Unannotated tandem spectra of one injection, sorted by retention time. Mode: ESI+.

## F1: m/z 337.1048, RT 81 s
337.1073 : 1000; 321.2439 : 248; 289.1276 : 288; 270.0570 : 392; 266.9591 : 248; 261.0707 : 405; 243.1666 : 39; 224.1003 : 255; 213.1171 : 261; 181.1403 : 144; 136.0770 : 340; 133.0882 : 274; 89.0625 : 307

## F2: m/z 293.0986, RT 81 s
293.1007 : 1000; 291.2341 : 105; 289.9024 : 126; 277.1829 : 118; 277.1200 : 139; 276.2602 : 93; 259.1760 : 77; 255.0353 : 121; 251.1800 : 85; 249.1833 : 121; 247.0897 : 149; 225.0955 : 249; 214.9204 : 141; 204.1162 : 131; 176.0530 : 15; 173.1137 : 118; 161.0639 : 131; 160.0595 : 383; 149.9837 : 121; 134.0624 : 123; 132.0619 : 141; 104.0761 : 136

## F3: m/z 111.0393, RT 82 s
99.0132 : 880; 97.0264 : 1000; 96.0088 : 970; 79.0145 : 239

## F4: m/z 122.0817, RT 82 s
122.0806 : 933; 109.0419 : 1000; 102.9676 : 355; 97.0264 : 911; 92.0610 : 367; 91.0907 : 233; 88.0206 : 689; 84.9591 : 533

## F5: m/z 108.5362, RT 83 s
99.9978 : 132; 98.5122 : 1000

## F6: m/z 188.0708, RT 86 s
188.0724 : 500; 170.0541 : 393; 159.0820 : 518; 155.1128 : 384; 148.1634 : 188; 146.0643 : 1000; 145.0942 : 509; 137.0575 : 536; 113.0619 : 250; 107.0849 : 518

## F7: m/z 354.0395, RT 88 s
337.2733 : 348; 335.2793 : 322; 331.2039 : 426; 327.0529 : 400; 315.0565 : 330; 311.0306 : 1000; 310.0344 : 296; 309.0411 : 391; 293.0247 : 191; 273.3437 : 200; 267.0501 : 322; 263.0080 : 287; 250.0407 : 391; 239.0796 : 313; 195.0760 : 496; 193.9448 : 356; 165.0083 : 339; 125.0979 : 496; 114.0873 : 600; 108.9775 : 356

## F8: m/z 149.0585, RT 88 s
149.0605 : 1000; 132.0019 : 492; 130.0102 : 386; 114.1383 : 45; 105.0294 : 273; 84.9572 : 424

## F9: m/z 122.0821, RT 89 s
111.0397 : 146; 101.9234 : 319; 100.0336 : 351; 97.0287 : 308; 88.0253 : 1000; 84.9609 : 362; 79.0534 : 313

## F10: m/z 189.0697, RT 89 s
187.0419 : 988; 173.1294 : 964; 173.0824 : 518; 171.0640 : 639; 167.0319 : 1000; 162.0066 : 530; 160.0714 : 711; 152.9539 : 434; 152.0799 : 494; 146.0598 : 856; 144.1069 : 229; 144.0902 : 446; 144.0010 : 771; 124.1193 : 663

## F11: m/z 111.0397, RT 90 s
111.0376 : 727; 100.0376 : 1000; 99.9581 : 606; 97.0284 : 1000; 77.9965 : 955

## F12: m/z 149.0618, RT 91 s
149.0614 : 1000; 136.1607 : 177; 130.9504 : 611; 130.0488 : 310

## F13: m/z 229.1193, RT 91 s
229.1170 : 437; 211.1630 : 258; 205.0034 : 391; 196.1494 : 324; 186.0021 : 285; 184.1118 : 252; 183.1165 : 636; 175.1127 : 351; 171.7981 : 126; 163.9402 : 258; 159.9684 : 252; 149.0593 : 1000; 137.0948 : 450; 134.1016 : 351; 121.0633 : 397; 118.0862 : 417; 105.0336 : 185; 91.0377 : 324; 86.0990 : 391; 84.0126 : 318

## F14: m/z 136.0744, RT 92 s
136.0739 : 1000; 89.0682 : 560

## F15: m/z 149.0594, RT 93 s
149.0586 : 1000; 138.9116 : 265; 131.1051 : 162

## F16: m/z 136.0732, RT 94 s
136.0719 : 1000; 124.9534 : 198; 113.0323 : 408; 109.0690 : 357

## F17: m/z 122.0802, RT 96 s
122.0813 : 1000; 116.0021 : 432; 111.0417 : 284; 109.0348 : 842; 102.0338 : 516; 101.0941 : 232; 100.8544 : 211; 100.0495 : 179; 100.0276 : 316; 97.0305 : 663; 91.0509 : 505; 91.0243 : 663; 88.0224 : 811; 82.8757 : 389; 79.0534 : 495; 79.0163 : 653

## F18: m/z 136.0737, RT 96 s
136.0709 : 1000; 117.0945 : 514

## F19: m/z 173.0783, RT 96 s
173.0785 : 837; 162.0518 : 442; 157.0848 : 295; 155.1103 : 302; 139.0756 : 388; 137.0969 : 364; 114.0922 : 1000; 112.0895 : 512; 109.0606 : 488; 101.0602 : 326

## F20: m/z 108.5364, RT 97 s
105.0131 : 480; 98.5130 : 1000; 91.6513 : 402; 90.9447 : 307; 78.0017 : 512

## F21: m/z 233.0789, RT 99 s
233.0801 : 1000; 217.1204 : 224; 217.1013 : 173; 216.0526 : 266; 216.0146 : 187; 205.0146 : 248; 154.9914 : 164; 152.1117 : 248; 123.1158 : 290; 117.9003 : 210; 112.0832 : 238

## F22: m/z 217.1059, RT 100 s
217.1022 : 1000; 215.0281 : 433; 199.1350 : 351; 183.1010 : 306; 176.0740 : 463; 175.0599 : 396; 174.9389 : 328; 165.0900 : 299; 155.0632 : 530; 129.0553 : 455; 114.0490 : 403; 95.0858 : 418

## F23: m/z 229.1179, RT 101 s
229.1213 : 553; 213.1434 : 259; 212.0969 : 203; 204.0566 : 300; 200.0918 : 279; 193.1152 : 254; 186.9549 : 228; 184.1171 : 330; 183.1151 : 350; 175.9607 : 234; 169.1221 : 305; 158.9867 : 122; 150.0592 : 244; 149.0606 : 1000; 138.0889 : 244; 118.0839 : 244; 96.0926 : 300; 86.0953 : 376

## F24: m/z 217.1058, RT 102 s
217.1068 : 1000; 201.1534 : 386; 199.0920 : 490; 183.1044 : 307; 133.9267 : 399; 111.0857 : 268; 111.0427 : 281; 107.1322 : 137

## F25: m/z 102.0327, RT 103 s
99.9661 : 248; 99.9184 : 93; 97.0296 : 830; 88.0244 : 1000; 79.0157 : 938

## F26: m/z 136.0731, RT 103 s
136.0732 : 1000; 118.9432 : 386

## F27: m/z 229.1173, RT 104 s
229.1182 : 1000; 211.1062 : 257; 210.1185 : 157; 194.1222 : 200; 184.1199 : 176; 183.1132 : 552; 163.9351 : 243; 150.0620 : 295; 149.0601 : 200; 138.0928 : 233; 118.0835 : 205; 84.0452 : 281; 83.0895 : 229

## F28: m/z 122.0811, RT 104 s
122.0851 : 872; 111.0418 : 843; 107.0829 : 614; 102.0332 : 1000; 100.9424 : 314; 100.0296 : 872; 97.1204 : 614; 97.0460 : 457; 97.0254 : 1000; 96.9305 : 628; 91.8856 : 386; 88.0225 : 957; 84.9591 : 714; 79.0187 : 943

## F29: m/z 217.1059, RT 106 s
217.1048 : 1000; 209.0076 : 377; 201.1478 : 454; 199.0893 : 485; 197.0860 : 400; 183.0989 : 308; 182.0540 : 531; 181.0832 : 446; 177.0436 : 461; 176.0161 : 338; 163.0658 : 177; 155.1079 : 346; 151.1009 : 100; 141.1134 : 323; 125.0957 : 477; 99.0419 : 215

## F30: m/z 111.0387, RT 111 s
108.0169 : 258; 105.0132 : 613; 102.0359 : 581; 99.0130 : 1000; 97.0312 : 669; 96.0771 : 73; 96.0118 : 597; 91.0272 : 573; 88.0239 : 564; 87.0051 : 484; 83.0841 : 363

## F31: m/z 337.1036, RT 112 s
337.1057 : 1000; 335.2179 : 386; 319.9062 : 359; 313.0349 : 345; 306.1338 : 290; 276.8722 : 303; 274.0051 : 310; 273.0746 : 276; 265.1567 : 421; 245.8902 : 221; 223.0217 : 352; 209.0739 : 276; 181.0978 : 310; 180.9133 : 221; 177.1310 : 427; 153.1312 : 421; 142.9971 : 324; 141.9933 : 407; 120.0755 : 359; 111.0796 : 359; 101.0603 : 372; 89.0589 : 365

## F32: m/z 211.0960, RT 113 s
195.1263 : 457; 194.9236 : 214; 193.1099 : 757; 185.0004 : 386; 155.0288 : 472; 149.0602 : 815; 148.8346 : 772; 139.1110 : 886; 135.0819 : 1000; 125.0558 : 514; 105.0307 : 929; 99.0400 : 514

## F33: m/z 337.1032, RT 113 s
337.1065 : 1000; 335.2543 : 289; 320.2832 : 375; 320.1765 : 531; 314.9336 : 86; 308.8913 : 281; 267.0603 : 250; 255.0515 : 391; 241.1408 : 492; 226.0871 : 273; 224.8573 : 383; 223.0990 : 531; 203.1123 : 305; 188.9911 : 383; 182.0891 : 336; 139.0477 : 414

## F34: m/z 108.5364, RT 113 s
99.5293 : 282; 98.7317 : 136; 98.6428 : 197; 98.5110 : 1000; 97.5107 : 249

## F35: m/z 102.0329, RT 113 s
100.0337 : 493; 97.0304 : 403; 90.0201 : 458; 88.0250 : 1000

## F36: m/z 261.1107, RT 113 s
251.8613 : 440; 245.1800 : 544; 245.1364 : 224; 245.1084 : 576; 243.1670 : 440; 243.0555 : 128; 233.0751 : 376; 233.0447 : 512; 225.2748 : 128; 224.1483 : 240; 222.0283 : 392; 221.9898 : 264; 207.1410 : 304; 199.0614 : 392; 191.1040 : 440; 176.8005 : 480; 175.0260 : 144; 169.0861 : 424; 168.0717 : 296; 156.1372 : 416; 133.0907 : 520; 132.1041 : 1000

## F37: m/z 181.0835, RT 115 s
181.0865 : 1000; 177.9815 : 187; 169.0731 : 274; 165.0877 : 235; 163.0303 : 244; 162.0084 : 226; 159.9691 : 348; 147.0838 : 130; 141.9615 : 391; 140.9671 : 244; 130.9709 : 230; 125.0558 : 209; 123.0431 : 191; 115.9808 : 204; 113.9649 : 457; 107.0850 : 283; 99.0400 : 196; 97.9903 : 183; 95.0471 : 217

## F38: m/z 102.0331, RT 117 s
97.0257 : 559; 88.0231 : 1000; 84.9701 : 447; 79.0188 : 408

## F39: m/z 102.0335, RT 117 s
97.0264 : 609; 88.0219 : 1000; 79.0198 : 626

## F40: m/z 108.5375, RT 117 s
98.5123 : 1000; 87.1313 : 96; 77.9982 : 310

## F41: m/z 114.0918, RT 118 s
114.0911 : 1000; 97.0597 : 96

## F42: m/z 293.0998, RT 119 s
293.1041 : 594; 257.1382 : 203; 254.0078 : 223; 251.0068 : 178; 247.1116 : 320; 231.1002 : 300; 222.0814 : 223; 211.1340 : 203; 205.0176 : 218; 183.0834 : 274; 182.0808 : 640; 178.0714 : 239; 161.0639 : 239; 160.0606 : 1000; 156.0774 : 330; 155.9731 : 208; 139.1132 : 259; 136.0737 : 629; 132.0645 : 498; 121.0402 : 325; 120.0798 : 269; 101.0622 : 239

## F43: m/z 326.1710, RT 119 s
326.1731 : 984; 309.2344 : 428; 308.9120 : 381; 308.0286 : 421; 303.2950 : 428; 301.1039 : 413; 285.2671 : 357; 282.9349 : 357; 281.1650 : 1000; 280.1632 : 992; 280.0067 : 421; 262.1480 : 516; 247.1384 : 310; 207.1008 : 357; 204.1418 : 563; 192.9744 : 317; 163.0733 : 484; 158.0806 : 468; 156.0724 : 428; 137.0598 : 262; 124.0839 : 389; 110.0740 : 405

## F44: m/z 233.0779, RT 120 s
233.0802 : 1000; 218.1118 : 373; 217.1147 : 373; 215.1391 : 107; 215.1070 : 407; 199.0977 : 320; 179.1048 : 280; 173.0779 : 693; 171.0380 : 467; 160.0915 : 313; 157.0849 : 260; 145.0128 : 233; 142.0619 : 227; 111.0418 : 313; 93.0689 : 380

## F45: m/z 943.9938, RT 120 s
943.9896 : 1000; 921.0109 : 249; 827.0627 : 230; 797.0341 : 242; 689.1880 : 236; 659.0214 : 249; 613.4583 : 249; 593.1318 : 218; 583.0994 : 218; 581.1761 : 279; 571.2125 : 249; 532.6875 : 273; 374.9819 : 255; 372.8561 : 291; 349.2061 : 273; 335.2212 : 267; 294.1932 : 249; 271.0480 : 249; 259.0928 : 224; 257.1031 : 358; 237.1135 : 279; 185.0814 : 303

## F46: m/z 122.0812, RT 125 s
120.0450 : 583; 97.0303 : 646; 95.0587 : 604; 90.8879 : 198; 88.0233 : 625; 84.9582 : 448; 79.0181 : 1000

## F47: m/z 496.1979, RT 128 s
477.1868 : 361; 378.1913 : 323; 351.0620 : 286; 347.1375 : 398; 311.1169 : 293; 311.0432 : 624; 299.1407 : 406; 293.1369 : 308; 285.1728 : 308; 283.1699 : 451; 281.0961 : 368; 275.9826 : 353; 252.0881 : 496; 237.1133 : 384; 228.0909 : 391; 225.0030 : 398; 185.0831 : 1000; 181.0483 : 451; 141.1109 : 368; 133.0469 : 338; 115.0171 : 293; 87.0330 : 459

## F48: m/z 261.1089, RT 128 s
245.1453 : 375; 243.2875 : 193; 243.1214 : 557; 242.0735 : 557; 240.0519 : 329; 227.1761 : 557; 227.0922 : 261; 225.1133 : 409; 209.1236 : 545; 207.1371 : 489; 183.0288 : 421; 182.0565 : 341; 181.0521 : 932; 179.1126 : 1000; 175.0257 : 784; 163.1164 : 273; 159.0543 : 795; 129.0598 : 489; 110.9768 : 511; 109.0667 : 932

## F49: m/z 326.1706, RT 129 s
326.1696 : 1000; 324.1151 : 103; 324.0543 : 130; 308.1960 : 125; 303.2879 : 116; 286.2785 : 132; 282.1496 : 116; 280.2161 : 183; 280.1683 : 257; 277.0869 : 136; 271.0970 : 150; 266.0116 : 112; 265.1466 : 132; 230.8675 : 103; 223.0897 : 112; 199.0751 : 179; 196.0212 : 136; 175.0389 : 118; 174.9994 : 183; 173.0013 : 94; 165.0517 : 116; 117.0901 : 114

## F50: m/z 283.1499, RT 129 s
283.1500 : 1000; 281.1120 : 316; 279.0759 : 332; 272.1355 : 300; 267.1601 : 211; 265.1013 : 184; 265.0334 : 84; 261.1158 : 158; 258.0346 : 337; 253.0676 : 311; 243.2380 : 337; 241.2331 : 268; 223.0957 : 242; 207.1350 : 274; 196.9743 : 216; 183.0947 : 232; 177.0117 : 79; 169.1634 : 326; 165.0875 : 305; 143.0350 : 158; 117.0901 : 268; 109.0647 : 374

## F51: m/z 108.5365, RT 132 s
98.5119 : 1000; 97.5205 : 409; 87.0052 : 364

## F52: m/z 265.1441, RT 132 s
249.1301 : 625; 249.1081 : 769; 248.1270 : 558; 231.1123 : 327; 219.1435 : 519; 213.1202 : 606; 209.1197 : 375; 203.0866 : 760; 203.0299 : 461; 202.9676 : 154; 193.8564 : 260; 187.1044 : 500; 184.7921 : 625; 179.1181 : 529; 160.0261 : 346; 150.1055 : 548; 147.0789 : 596; 146.0873 : 664; 146.0584 : 1000; 115.0769 : 366; 93.0670 : 442; 87.9013 : 577

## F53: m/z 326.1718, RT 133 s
326.1754 : 1000; 308.1404 : 140; 307.1187 : 133; 306.9968 : 137; 305.0285 : 77; 281.1731 : 133; 280.1649 : 378; 265.1727 : 114; 263.1553 : 102; 262.1531 : 82; 262.0323 : 95; 253.1057 : 82; 236.1747 : 91; 224.1363 : 88; 191.1066 : 84; 183.1097 : 93; 140.8962 : 149; 140.0668 : 88; 138.0811 : 84; 136.0771 : 81; 115.0726 : 79; 103.0767 : 77

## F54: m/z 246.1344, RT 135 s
230.1433 : 333; 229.1431 : 463; 229.1014 : 356; 226.0301 : 384; 219.0523 : 282; 213.1464 : 367; 213.1028 : 604; 211.1398 : 282; 211.0878 : 316; 204.0737 : 401; 203.0866 : 333; 200.1324 : 333; 193.0628 : 418; 183.1501 : 277; 154.1216 : 311; 153.0905 : 571; 146.0801 : 305; 132.0282 : 1000; 125.0957 : 305; 116.0728 : 311; 101.0582 : 339; 86.0953 : 288

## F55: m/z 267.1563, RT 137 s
267.1571 : 1000; 265.1468 : 425; 251.1739 : 373; 250.2547 : 381; 249.1619 : 478; 243.0243 : 425; 227.0804 : 291; 222.1585 : 470; 212.0479 : 358; 209.0709 : 284; 197.1028 : 388; 195.0311 : 373; 192.9938 : 276; 191.1094 : 507; 184.0012 : 418; 161.0942 : 373; 147.1151 : 328; 145.1038 : 313; 139.0734 : 381; 127.0869 : 351; 123.0431 : 336; 115.0748 : 440

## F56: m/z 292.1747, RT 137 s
277.0672 : 320; 276.1844 : 327; 256.1637 : 484; 246.1707 : 392; 239.1290 : 379; 235.0975 : 359; 232.9930 : 379; 232.9232 : 464; 230.1161 : 353; 229.0950 : 340; 210.1473 : 314; 168.0742 : 327; 160.0597 : 1000; 158.0782 : 346; 139.0452 : 340; 132.0629 : 314; 122.0945 : 340; 114.0916 : 386; 112.0370 : 386; 97.9785 : 314; 90.9732 : 340; 89.0588 : 431

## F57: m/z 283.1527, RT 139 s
283.1509 : 1000; 273.0713 : 323; 267.1727 : 194; 265.9243 : 83; 265.1307 : 286; 265.0627 : 198; 259.0226 : 101; 253.0931 : 272; 241.1160 : 212; 219.1054 : 161; 213.1087 : 207; 207.1352 : 138; 203.9034 : 230; 197.7872 : 60; 189.1577 : 212; 189.1222 : 562; 165.0851 : 198; 153.0352 : 304; 132.0995 : 166; 111.0816 : 267; 109.0669 : 207; 95.0859 : 203

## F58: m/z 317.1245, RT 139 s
283.1538 : 542; 281.1523 : 615; 281.1077 : 1000; 279.1592 : 578; 235.1067 : 495; 227.0848 : 532; 225.0808 : 569; 222.0816 : 532; 209.1371 : 569; 197.0760 : 523; 195.0596 : 504; 193.0509 : 550; 183.0990 : 679; 182.0595 : 670; 181.1192 : 587; 132.0835 : 523; 127.0758 : 504; 125.0580 : 725; 123.0431 : 596; 122.0836 : 651; 111.0837 : 523; 102.0888 : 973

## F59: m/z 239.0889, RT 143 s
239.0906 : 1000; 237.1120 : 39; 237.0095 : 42; 229.1100 : 68; 222.0993 : 47; 205.0888 : 65; 204.0652 : 53; 203.0640 : 63; 195.1206 : 72; 193.0546 : 62; 193.0214 : 58; 175.1074 : 58; 171.0771 : 68; 167.0692 : 51; 163.1140 : 61; 151.0790 : 90; 147.0814 : 57; 143.1088 : 58; 127.1104 : 57; 123.0784 : 61; 114.9255 : 50; 95.0510 : 49

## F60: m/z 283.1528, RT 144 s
283.1507 : 1000; 279.7274 : 129; 267.1316 : 235; 266.9172 : 126; 266.1675 : 151; 265.1472 : 202; 245.1176 : 160; 243.1262 : 160; 239.1751 : 126; 209.1112 : 137; 192.0064 : 177; 189.1058 : 207; 181.0523 : 174; 179.1075 : 188; 165.0953 : 160; 163.1140 : 115; 155.1822 : 160; 133.0952 : 162; 131.0118 : 123; 121.1037 : 126; 110.9727 : 115; 99.0796 : 171

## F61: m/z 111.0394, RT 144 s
99.0103 : 703; 97.1361 : 277; 87.0023 : 1000; 79.0148 : 485

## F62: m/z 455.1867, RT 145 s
418.2380 : 136; 397.1386 : 134; 335.0685 : 126; 325.0538 : 169; 303.0840 : 159; 273.0417 : 157; 269.1303 : 174; 265.0142 : 157; 259.1537 : 131; 259.0577 : 162; 255.0641 : 162; 243.0584 : 172; 242.1543 : 129; 241.1027 : 202; 240.0957 : 149; 239.0911 : 1000; 227.0925 : 139; 216.0236 : 144; 197.1391 : 169; 182.0595 : 136; 167.1014 : 141; 108.1015 : 139

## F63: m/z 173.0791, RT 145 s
173.0793 : 1000; 163.0252 : 243; 157.1223 : 266; 155.8814 : 106; 155.0683 : 239; 149.9425 : 179; 139.0748 : 239; 118.9454 : 174; 97.0676 : 243; 81.0723 : 307

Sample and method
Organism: Homo sapiens
Mass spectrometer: maXis
This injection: material: skin swab; extract: ethanol-water (1:1); method: C18 reverse phase, ESI positive, maXis; clinical group: healthy
Title: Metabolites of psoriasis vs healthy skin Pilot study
